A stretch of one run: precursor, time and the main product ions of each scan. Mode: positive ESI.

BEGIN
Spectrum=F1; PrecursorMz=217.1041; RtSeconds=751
# mass,norm. int.
135.9247,91
174.9757,95
193.9550,118
211.9217,115
217.1045,999
END

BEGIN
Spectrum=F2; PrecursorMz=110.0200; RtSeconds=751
# mass,norm. int.
87.0037,999
91.9905,53
94.9203,43
96.0093,257
96.0345,140
99.0141,107
110.0186,140
END

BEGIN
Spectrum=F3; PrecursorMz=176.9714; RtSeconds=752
# mass,norm. int.
91.0542,804
94.9008,975
102.9479,268
148.0818,414
149.0272,999
151.9439,926
153.9370,731
154.9355,439
162.0896,707
168.9553,779
END

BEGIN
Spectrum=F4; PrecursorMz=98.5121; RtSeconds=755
# mass,norm. int.
77.9998,104
87.0068,522
90.9462,67
96.0092,999
END

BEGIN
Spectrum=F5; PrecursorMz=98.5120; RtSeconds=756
# mass,norm. int.
86.0064,159
87.0045,999
87.0260,72
90.9452,66
95.9811,25
96.0090,436
END

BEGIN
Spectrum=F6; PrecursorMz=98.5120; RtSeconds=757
# mass,norm. int.
82.9908,49
86.0067,87
87.0045,999
90.9448,146
95.0108,603
96.0092,771
END

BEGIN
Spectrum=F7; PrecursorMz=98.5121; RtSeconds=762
# mass,norm. int.
78.9930,138
86.0070,257
87.0059,999
88.0055,293
89.9998,127
96.0097,879
97.0096,268
END

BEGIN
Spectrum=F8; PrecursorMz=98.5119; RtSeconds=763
# mass,norm. int.
87.0051,999
88.0050,164
90.9455,211
95.0112,380
96.0086,491
97.0086,650
END

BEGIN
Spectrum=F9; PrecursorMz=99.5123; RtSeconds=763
# mass,norm. int.
79.0007,91
87.0043,493
88.0044,421
88.9971,26
89.9635,49
96.0090,641
97.0103,999
98.0045,128
END

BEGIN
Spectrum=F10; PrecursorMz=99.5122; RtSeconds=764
# mass,norm. int.
74.9384,40
87.0038,999
88.0051,65
88.0229,27
89.8609,22
89.8951,63
90.9411,47
95.9618,65
96.0086,706
96.0443,41
97.0099,702
END

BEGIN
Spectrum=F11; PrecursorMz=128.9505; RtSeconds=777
# mass,norm. int.
90.9475,532
101.9350,675
104.9474,428
114.9536,156
114.9708,999
117.9346,389
118.9417,389
119.9664,415
127.0261,246
END

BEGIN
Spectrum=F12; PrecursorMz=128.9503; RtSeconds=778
# mass,norm. int.
85.0398,107
99.3912,43
99.7707,57
114.9710,999
128.9485,720
END

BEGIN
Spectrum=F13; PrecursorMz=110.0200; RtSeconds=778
# mass,norm. int.
77.9984,102
86.0082,190
87.0042,999
96.0109,194
97.0117,119
97.9431,119
99.0174,143
105.0128,71
END

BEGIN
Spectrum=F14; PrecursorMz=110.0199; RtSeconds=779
# mass,norm. int.
86.0056,285
87.0037,726
95.0110,285
96.0096,999
99.0139,111
99.8777,57
105.0144,108
106.0145,201
110.0214,120
END

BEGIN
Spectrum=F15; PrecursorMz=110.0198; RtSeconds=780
# mass,norm. int.
87.0047,999
87.0499,61
90.0068,63
90.9478,52
96.0092,840
98.0190,113
104.0166,80
105.0144,118
106.0139,97
END

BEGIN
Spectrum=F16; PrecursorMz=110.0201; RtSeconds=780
# mass,norm. int.
82.9972,89
87.0040,829
87.0474,63
87.1080,36
95.0117,136
96.0090,999
97.9888,47
105.0118,69
110.0198,76
END

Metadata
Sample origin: Homo sapiens
Mass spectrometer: maXis
Sample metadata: method: maXis QTOF LC-MS
Title: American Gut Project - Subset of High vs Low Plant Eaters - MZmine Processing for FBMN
